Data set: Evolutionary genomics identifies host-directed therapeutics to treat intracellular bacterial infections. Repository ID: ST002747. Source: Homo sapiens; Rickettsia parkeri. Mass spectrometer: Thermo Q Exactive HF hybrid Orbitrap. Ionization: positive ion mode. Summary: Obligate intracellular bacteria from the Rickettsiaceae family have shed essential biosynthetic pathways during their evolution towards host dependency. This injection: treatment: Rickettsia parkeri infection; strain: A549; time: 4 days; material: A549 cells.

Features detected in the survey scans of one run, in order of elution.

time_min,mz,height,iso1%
4.53,1439.0124,3.0e6,-
4.53,730.1946,2.7e6,-
4.53,799.5480,1.6e6,-
4.53,1484.0682,9.7e6,99
4.53,1393.0757,6.0e6,87
4.53,738.5289,3.2e6,-
4.53,412.4149,1.3e6,-
4.54,676.5268,6.8e6,48
4.54,1464.0224,4.5e6,91
4.55,301.7931,1.2e7,-
4.55,762.5127,9.2e6,49
4.55,816.5747,8.9e6,48
4.55,1566.0653,2.9e6,63
4.55,1560.1004,1.8e6,-
4.56,1419.0887,9.2e6,109
4.56,810.5289,1.0e7,49
4.56,662.4755,9.6e6,45
4.56,788.5928,3.4e6,53
4.56,1529.0775,2.1e6,-
4.57,817.6427,3.2e6,-
4.57,864.5613,2.5e6,-
4.57,1493.0472,2.1e6,-
4.57,365.0231,1.6e6,-
4.57,365.2615,1.6e6,-
4.58,752.5198,1.1e7,40
4.58,1490.0395,7.7e6,65
4.58,301.7878,7.5e6,-
4.58,721.5861,4.0e6,61
4.58,1477.0468,3.2e6,-
4.58,729.4010,2.9e6,-
4.58,731.1691,2.7e6,-
4.58,831.6586,2.7e6,49
4.58,1473.0729,1.7e6,-
4.58,1392.0112,1.7e6,-
4.58,365.0108,1.5e6,-
4.58,731.6609,4.8e6,59
4.59,764.5428,9.4e6,45
4.59,748.5146,3.4e6,-
4.59,731.8961,2.7e6,-
4.59,1542.0653,1.3e6,-
4.59,348.2015,1.1e6,-
4.60,662.5112,5.8e6,35
4.60,1478.0506,3.1e6,-
4.60,1442.0213,1.7e6,-
4.60,791.5765,1.7e6,-
4.60,1554.0812,1.7e6,-
4.61,1340.8968,5.6e6,125
4.61,712.4913,7.1e6,55
4.61,531.4080,2.6e6,-
4.61,626.5223,2.3e6,-
4.61,824.5440,2.1e6,-
4.61,739.3756,2.0e6,-
4.61,1408.0382,1.8e6,-
4.61,1561.1047,1.6e6,-
4.61,726.5064,1.6e6,-
4.62,890.5752,6.8e6,43
4.62,727.5767,1.6e6,-
4.62,828.5737,1.5e6,-
4.62,886.5527,1.5e6,-
4.63,1422.0533,5.9e6,99
4.63,703.5475,1.4e6,-
4.63,814.6010,1.4e6,-
4.64,1516.0567,2.8e6,-
4.64,730.9163,2.4e6,-
4.64,736.5845,8.5e6,47
4.64,842.5915,3.7e6,41
4.65,636.4968,2.3e6,-
4.65,810.6002,2.1e6,-
4.65,547.4726,1.8e6,-
4.65,730.8498,1.7e6,151
4.66,719.5711,7.3e6,43
4.66,1418.0199,6.9e6,71
4.66,866.5876,4.6e6,62
4.66,715.5761,4.4e6,52
4.66,1394.0586,3.5e6,78
4.66,1479.0585,3.2e6,84
4.66,756.1824,1.7e6,-
4.66,676.5274,1.3e6,-
4.66,731.1712,2.0e6,-
4.67,766.5599,1.2e7,45
4.67,313.2734,3.4e6,-
4.67,818.5717,3.3e6,62
4.67,1517.0623,2.5e6,104
4.67,789.5276,1.9e6,-
4.67,756.9454,1.2e6,-
4.68,749.5331,4.0e6,63
4.68,835.5330,3.0e6,-
4.68,1566.0700,1.5e6,-
4.69,852.5594,1.1e7,38
4.69,1536.1007,8.6e6,112
4.69,1592.0846,3.0e6,-
4.69,1498.0867,2.5e6,116
4.69,301.7963,7.7e6,-
4.69,1468.0366,6.1e6,118
4.69,730.2033,2.3e6,-
4.70,730.1603,1.6e6,-
4.71,1494.0566,4.5e6,71
4.71,788.5268,3.4e6,-
4.71,929.5946,2.8e6,-
4.71,774.5661,1.7e6,-
4.71,836.5413,1.6e6,-
4.71,854.5649,1.5e6,-
4.71,790.5733,6.6e6,54
4.71,845.5533,2.2e6,-
4.71,720.4967,1.5e6,-
4.71,762.6005,1.5e6,-
4.71,1579.0853,1.2e6,-
4.72,1562.1158,6.6e6,83
4.72,547.4719,1.7e6,-
4.73,748.5127,6.4e6,36
4.73,778.5351,5.4e6,43
4.73,928.5908,5.3e6,-
4.73,756.1707,2.8e6,44
4.73,757.7326,2.4e6,-
4.73,1524.1025,2.3e6,114
4.73,755.3572,2.0e6,-
4.73,816.6477,1.4e6,-
4.73,1555.0907,1.4e6,-
4.73,729.5267,1.3e6,-
4.73,780.5109,1.1e6,-
4.74,1531.0939,6.3e6,99
4.74,1444.0428,3.7e6,93
4.74,712.5275,2.1e6,51
4.74,843.6590,1.2e6,-
4.74,833.5888,8.7e6,-
4.74,678.5426,4.9e6,42
4.74,814.6075,2.4e6,51
4.74,548.4752,1.5e6,-
4.74,778.5723,1.2e6,-
4.74,1422.0755,1.1e6,-
4.75,863.5547,1.4e6,-
4.75,392.2274,1.4e6,-
4.75,729.5618,1.3e6,-
4.76,1497.1023,1.5e6,-
4.76,1024.6774,1.2e7,56
4.76,834.5882,5.2e6,47
4.76,1505.0780,3.9e6,97
4.76,691.5745,3.9e6,51
4.76,871.5693,2.8e6,-
4.76,888.6004,2.3e6,-
4.76,916.5907,2.2e6,53
4.76,814.5723,1.6e6,-
4.76,1041.7060,1.6e6,-
4.76,611.5401,1.6e6,-
4.76,838.6317,1.1e6,-
4.76,1544.0780,9.0e5,-
4.77,764.5584,8.4e6,-
4.77,627.5346,6.2e6,-
4.77,774.5284,3.3e6,-
4.77,1520.0950,2.9e6,59
4.77,882.5991,2.4e6,60
4.77,1490.1019,1.6e6,-
4.77,1557.1084,1.3e6,-
4.77,1581.1042,1.2e6,-
4.77,789.5267,1.2e6,-
4.77,726.5434,9.7e5,-
4.78,662.5119,6.2e6,34
4.78,728.5593,2.8e6,-
4.78,1493.0777,2.1e6,-
4.78,1519.0902,1.7e6,-
4.78,728.5222,1.7e6,-
4.78,798.5273,1.5e6,-
4.78,800.5431,1.1e6,-
4.78,1471.0849,1.5e6,-
4.78,889.6018,1.0e6,-
4.79,1538.1124,7.9e6,88
4.79,570.5475,4.6e6,52
4.79,1463.0859,3.6e6,69
4.79,742.5660,3.4e6,-
4.79,1526.1144,2.8e6,67
4.79,734.5701,2.4e6,-
4.79,676.5277,2.4e6,39
4.79,1421.0803,2.2e6,-
4.79,756.9394,1.6e6,-
4.79,1550.1149,1.4e6,103
4.79,1558.1128,1.3e6,-
4.79,804.5510,1.0e6,-
4.79,776.5861,9.8e5,-
4.80,1500.1007,9.8e6,106
4.80,812.5428,4.9e6,64
4.80,759.5919,4.8e6,-
4.80,760.5943,4.7e6,32
4.80,1436.0696,3.5e6,75
4.80,1408.0716,2.0e6,58
4.80,1496.0955,1.9e6,-
4.80,1499.1115,1.4e6,-
4.80,1446.0894,4.3e6,-
4.80,348.2014,1.3e6,-
4.80,638.4756,1.1e6,-
4.81,856.5856,5.3e6,57
4.81,1472.1054,3.4e6,108
4.81,746.5133,3.3e6,47
4.82,1421.1056,8.6e6,104
4.82,736.5848,3.3e6,-
4.82,766.5314,1.6e6,-
4.83,861.5498,1.0e7,55
4.83,725.5555,4.5e6,56
4.83,702.4978,3.3e6,-
4.83,1564.1185,1.1e7,73
4.83,703.4818,8.1e6,39
4.83,707.5840,7.7e6,-
4.83,704.2227,3.8e6,-
4.83,819.5933,2.7e6,-
4.84,1436.1135,2.4e6,-
4.85,704.6353,9.9e6,-
4.85,1393.1117,6.4e6,96
4.85,703.2522,6.3e6,47
4.85,1487.1478,5.6e6,-
4.85,1420.1286,3.8e6,-
4.85,351.7806,1.9e6,-
4.85,863.5528,1.7e6,-
4.85,1448.1235,1.1e7,50
4.85,351.5297,1.8e6,-
4.85,701.5933,1.6e6,-
4.85,351.5406,1.4e6,-
4.86,301.7968,1.1e7,-
4.86,703.9108,1.0e7,-
4.86,704.5053,8.8e6,-
4.86,928.5911,7.1e6,59
4.86,703.2765,3.8e6,-
4.86,720.5158,3.3e6,-
4.86,698.3920,3.0e6,-
4.86,703.8582,2.4e6,-
4.87,696.4972,3.6e6,-
4.87,708.8162,2.4e6,-
4.87,699.3841,2.1e6,-
4.87,704.7117,1.7e6,-
4.88,1447.1173,1.0e7,-
4.88,818.5889,5.8e6,-
4.88,1509.1359,1.2e7,95
4.88,688.5276,1.0e7,45
4.88,1419.1245,4.7e6,-
4.88,676.5284,3.0e6,-
4.88,1467.0997,3.0e6,86
4.88,708.8512,2.0e6,-
4.89,765.5261,9.9e6,28
4.89,1590.1338,5.0e6,86
4.89,1562.1144,4.1e6,130
4.89,813.5476,2.5e6,-
4.90,757.5154,2.2e6,-
4.90,889.5684,2.1e6,-
4.90,862.6245,3.3e6,-
4.91,1593.0929,4.6e6,-
4.91,930.6048,4.2e6,-
4.91,907.6007,3.1e6,-
4.91,711.8131,2.5e6,-
4.91,774.5284,2.4e6,-
4.91,701.2895,1.9e6,-
4.91,788.5337,1.2e6,-
4.92,719.5388,1.0e7,26
4.92,888.5677,8.6e6,-
4.92,710.5484,7.8e6,-
4.92,664.4913,4.5e6,45
4.92,706.6519,3.9e6,-
4.92,705.4568,3.5e6,-
4.92,793.6390,2.4e6,-
4.92,717.5251,1.8e6,-
4.93,707.6125,7.6e6,-
4.93,1543.0740,5.3e6,95
4.93,1470.0689,3.8e6,106
4.93,807.6591,2.1e6,-
4.93,1436.0660,4.0e6,92
4.93,706.2381,2.8e6,-
4.94,728.5202,7.3e6,42
4.94,1496.1008,5.5e6,71
4.94,1420.0663,4.5e6,90
4.94,353.2614,2.5e6,-
4.94,353.2737,2.5e6,-
4.94,1527.1188,2.3e6,-
4.94,353.0230,1.9e6,-
4.95,1396.0757,9.0e6,62
4.95,764.5922,8.0e6,-
4.95,1472.1001,5.3e6,86
4.95,369.3514,4.4e6,-
4.95,707.2004,4.3e6,-
4.95,740.5222,2.9e6,-
4.95,706.8345,2.7e6,-
4.95,1522.1195,2.4e6,-
4.95,778.5769,1.9e6,-
4.95,1477.1039,9.1e6,-
4.95,301.7981,5.2e6,-
4.95,754.5355,3.8e6,53
4.95,728.5580,3.8e6,-
4.95,1446.0861,3.2e6,96
4.96,702.5428,1.0e7,-
4.96,301.7877,8.9e6,-
4.96,722.5110,5.9e6,47
4.96,776.5821,4.8e6,-
4.96,858.5990,4.7e6,52
4.96,702.5075,3.1e6,-
4.96,691.5135,2.7e6,-
4.97,738.1229,3.7e6,-
4.97,727.0477,3.7e6,-
4.97,820.5839,2.8e6,-
4.97,754.5746,2.7e6,-
4.97,727.0116,2.2e6,-
4.98,1476.1007,1.2e7,-
4.98,1448.1054,1.0e7,91
4.98,1564.1307,9.8e6,111
4.98,1474.1176,7.0e6,-
4.98,732.2358,4.2e6,-
4.98,889.5711,4.0e6,-
4.98,1524.1319,3.4e6,-
4.98,604.5374,3.1e6,-
4.98,732.8522,2.9e6,-
4.99,733.6778,8.5e6,44
4.99,731.4125,7.5e6,62
4.99,790.6094,5.7e6,-
4.99,1478.1070,4.7e6,-
4.99,733.4577,4.5e6,-
4.99,1502.1176,4.2e6,-
4.99,1498.1207,1.2e7,105
4.99,732.1961,1.0e7,-
4.99,366.0320,4.4e6,53
5.00,366.0176,6.0e6,40
5.00,366.2683,5.5e6,-
5.00,1464.3146,4.6e6,-
5.00,366.2825,4.2e6,-
5.01,1503.1200,4.3e6,63
5.02,732.9286,8.0e6,-
5.02,732.6746,6.2e6,-
5.02,833.6760,3.1e6,-
5.04,603.5341,5.6e6,-
5.04,930.6066,4.0e6,-
5.04,1525.1385,3.5e6,-
5.04,918.6051,2.8e6,-
5.04,864.5660,1.9e6,-
5.05,510.4885,2.6e6,-
5.06,702.5429,4.4e6,-
5.07,577.5192,1.1e7,51
5.07,1507.0926,4.3e6,84
5.07,1497.0784,4.3e6,-
5.07,758.3730,3.4e6,-
5.07,765.5279,7.4e6,-
5.07,758.1929,6.1e6,45
5.07,1463.1513,5.0e6,-
5.07,1570.1024,3.8e6,78
5.07,372.7735,2.3e6,-
5.08,1544.0890,4.3e6,119
5.08,715.5109,3.2e6,-
5.08,776.5426,2.6e6,-
5.08,738.1581,2.3e6,-
5.09,1494.1289,5.9e6,-
5.09,715.5469,2.3e6,-
5.10,1437.1350,7.8e6,80
5.10,372.5225,2.3e6,-
5.10,372.7850,2.0e6,-
5.10,1454.0545,9.4e6,88
5.10,1469.1174,2.7e6,-
5.10,366.0187,2.2e6,-
5.10,366.2813,2.1e6,-
5.11,1481.0767,8.5e6,70
5.11,732.1774,6.8e6,45
5.11,733.4580,3.3e6,-
5.11,733.9033,2.9e6,-
5.11,366.2700,1.9e6,-
5.12,366.0313,2.0e6,-
5.12,732.9106,8.7e6,-
5.12,1452.0999,4.7e6,86
5.12,1473.0764,2.5e6,-
5.12,727.0141,2.0e6,-
5.12,372.5343,1.9e6,-
5.13,664.4909,3.2e6,-
5.13,827.5620,3.1e6,-
5.14,1480.0717,5.3e6,-
5.14,729.5904,3.3e6,-
5.14,520.5088,2.1e6,-
5.15,826.5600,3.9e6,-
5.15,615.5342,2.9e6,-
5.16,1548.1125,8.1e6,85
5.16,757.3684,5.8e6,56
5.16,682.5623,3.9e6,-
5.16,780.5899,3.6e6,-
5.16,1571.1076,2.8e6,-
5.16,518.4932,2.8e6,-
5.16,379.0259,2.1e6,-
5.17,1462.1216,3.7e6,88
5.17,764.4358,3.1e6,-
5.17,752.7699,2.6e6,-
5.17,1422.0513,2.5e6,75
5.17,1534.1095,1.9e6,-
5.17,758.1899,8.5e6,63
5.17,536.5039,5.1e6,-
5.17,1506.0917,3.2e6,-
5.17,918.6063,2.6e6,-
5.17,379.2766,2.1e6,-
5.17,707.5412,1.4e6,-
5.18,718.5952,9.8e6,27
5.18,1546.0982,9.2e6,134
5.18,1500.1328,7.9e6,-
5.18,758.8987,3.8e6,64
5.18,780.5513,3.7e6,68
5.18,761.5370,2.2e6,-
5.18,379.0380,1.9e6,-
5.18,379.2894,1.9e6,-
5.18,777.5486,1.7e6,-
5.19,859.6907,4.0e6,56
5.19,759.9626,3.4e6,-
5.19,752.7303,2.8e6,-
5.19,845.6742,2.2e6,-
